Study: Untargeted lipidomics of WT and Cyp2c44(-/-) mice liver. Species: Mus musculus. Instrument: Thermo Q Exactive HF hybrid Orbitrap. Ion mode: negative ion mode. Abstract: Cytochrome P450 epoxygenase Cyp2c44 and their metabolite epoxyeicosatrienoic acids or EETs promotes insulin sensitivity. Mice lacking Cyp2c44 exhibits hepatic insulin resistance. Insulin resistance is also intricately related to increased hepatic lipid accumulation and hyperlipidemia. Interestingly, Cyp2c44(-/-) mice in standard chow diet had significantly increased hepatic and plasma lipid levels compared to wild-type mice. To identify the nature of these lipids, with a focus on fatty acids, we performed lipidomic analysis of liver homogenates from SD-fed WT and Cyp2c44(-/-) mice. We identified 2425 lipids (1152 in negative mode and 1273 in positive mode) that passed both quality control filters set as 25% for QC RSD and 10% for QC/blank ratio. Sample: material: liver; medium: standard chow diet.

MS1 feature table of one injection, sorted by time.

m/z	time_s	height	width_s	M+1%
269.2123	380	1.7e5	11	-
271.1916	380	1.5e5	13	-
455.3751	381	8.5e5	7	27
583.4570	381	6.3e5	16	-
814.5254	381	6.1e5	4	-
611.4876	381	5.6e5	9	-
567.4270	381	5.5e5	10	-
537.4164	381	5.4e5	8	-
401.2910	381	4.7e5	4	-
429.2862	381	4.7e5	4	-
299.2598	381	4.2e5	7	-
511.4369	381	4.1e5	9	-
441.3965	381	3.6e5	7	-
497.3127	381	3.3e5	8	-
553.4127	381	3.3e5	8	-
479.3746	381	3.2e5	9	-
368.2808	381	2.7e5	6	-
527.3976	381	2.6e5	7	-
658.3721	381	2.5e5	7	-
397.2604	381	2.1e5	4	-
341.1608	381	2.0e5	7	-
679.4797	381	1.9e5	6	-
427.3068	381	1.9e5	6	-
391.1983	381	1.7e5	5	-
201.1134	381	1.7e5	18	-
513.3430	381	1.6e5	6	-
285.1712	381	1.6e5	6	-
696.5134	381	1.5e5	16	-
682.4981	381	1.4e5	14	-
341.2338	381	1.2e5	17	-
469.3903	382	1.2e6	16	31
463.3800	382	1.0e6	6	37
706.3920	382	4.9e5	4	-
802.4882	382	4.3e5	8	-
851.5492	382	2.3e5	8	-
869.5021	382	1.9e5	7	-
721.5265	382	1.8e5	14	-
269.1759	382	1.7e5	14	-
528.4354	382	1.7e5	8	-
247.1187	382	1.6e5	9	-
585.4718	382	1.5e5	8	-
405.2412	382	1.5e5	8	-
684.5139	382	1.4e5	6	-
259.1552	382	1.4e5	17	-
274.1015	382	1.3e5	14	-
313.2755	383	1.0e6	8	21
582.3412	383	9.8e5	5	-
418.3098	383	5.4e5	3	-
896.5325	383	4.5e5	17	-
357.3018	383	2.6e5	8	-
712.4419	383	1.6e5	11	-
215.1289	383	1.3e5	17	-
412.2898	384	1.0e6	5	-
623.4172	384	4.3e5	9	-
648.3878	384	1.7e5	6	-
548.2975	386	1.1e6	8	27
482.9368	386	1.0e6	5	-
429.1750	386	7.2e5	5	-
694.3942	387	4.9e5	6	-
427.2707	388	5.6e5	6	-
627.4838	389	9.7e5	6	-
669.5307	389	5.7e5	6	-
832.5362	389	4.6e5	15	37
753.5523	389	2.1e5	10	-
616.3614	389	2.0e5	7	-
413.2917	390	1.2e6	6	27
455.4117	390	1.2e6	7	28
465.3952	390	1.2e6	6	28
658.3929	390	1.2e6	4	-
551.4326	390	1.1e6	6	35
441.2861	390	1.1e6	7	-
265.1481	390	1.1e6	4	-
576.3307	390	1.0e6	4	-
510.4246	390	9.9e5	8	-
483.4059	390	9.8e5	8	24
503.3235	390	9.2e5	6	-
327.2912	390	9.1e5	6	-
539.4324	390	8.6e5	6	35
595.4582	390	8.2e5	6	41
947.5138	390	8.1e5	7	43
511.4012	390	8.0e5	6	-
493.3901	390	7.9e5	16	29
345.1559	390	7.8e5	6	-
496.4093	390	7.7e5	6	-
331.1406	390	7.7e5	7	-
375.1666	390	7.5e5	6	-
497.4225	390	7.5e5	6	33
383.2812	390	7.1e5	10	-
674.4038	390	6.6e5	6	-
513.4170	390	6.6e5	7	-
670.3719	390	6.2e5	6	-
447.2988	390	6.1e5	6	-
511.3281	390	6.1e5	6	-
419.1935	390	6.1e5	6	-
640.3614	390	6.1e5	4	-
770.4618	390	5.9e5	7	-
457.3178	390	5.9e5	6	-
361.1512	390	5.8e5	6	-
654.3776	390	5.8e5	7	-
965.5243	390	5.7e5	9	66
